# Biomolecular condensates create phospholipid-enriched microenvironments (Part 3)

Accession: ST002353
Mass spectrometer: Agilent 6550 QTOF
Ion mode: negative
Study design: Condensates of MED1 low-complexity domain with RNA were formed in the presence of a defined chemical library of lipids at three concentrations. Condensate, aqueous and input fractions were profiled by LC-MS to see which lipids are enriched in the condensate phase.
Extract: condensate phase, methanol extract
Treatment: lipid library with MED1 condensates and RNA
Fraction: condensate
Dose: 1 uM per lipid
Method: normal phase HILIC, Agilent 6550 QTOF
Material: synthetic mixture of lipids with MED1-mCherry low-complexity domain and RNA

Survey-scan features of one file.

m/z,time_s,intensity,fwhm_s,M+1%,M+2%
234.005,74,2.6e5,30,-,-
349.096,74,1.6e5,5,-,-
391.008,74,7.7e4,6,27,-
417.073,74,7.2e4,12,-,-
499.102,74,5.7e4,16,-,-
282.040,74,5.4e4,11,-,-
214.969,74,5.2e4,30,-,-
134.895,75,3.7e5,31,-,-
605.155,75,2.0e5,4,24,-
136.892,75,1.4e5,31,-,-
190.015,75,7.5e4,31,-,-
153.869,75,4.6e4,14,-,-
139.004,76,1.1e5,22,-,-
636.278,77,1.2e6,6,28,8
664.309,77,1.0e6,6,29,9
692.339,77,3.8e5,7,33,9
709.301,77,1.2e5,7,48,16
737.330,77,9.1e4,7,45,-
720.370,77,6.0e4,7,37,-
765.364,77,6.0e4,7,45,-
699.277,77,5.1e4,8,-,-
708.333,77,4.8e4,6,-,-
608.246,78,7.7e5,7,26,8
946.349,78,5.3e5,9,57,18
580.214,78,2.6e5,6,24,-
681.272,78,1.2e5,7,50,16
714.301,78,1.2e5,10,33,42
903.334,78,6.9e4,9,57,46
680.303,78,6.8e4,7,-,-
785.344,78,6.7e4,7,48,-
652.271,78,6.3e4,7,-,-
935.979,78,5.7e4,6,-,-
686.269,79,2.7e5,8,32,42
658.238,79,2.2e5,8,29,39
653.243,79,1.1e5,6,51,16
729.283,79,1.1e5,7,-,-
757.313,79,1.1e5,7,57,18
625.214,79,9.6e4,6,51,-
730.292,79,8.7e4,9,32,30
724.973,79,4.8e4,6,-,-
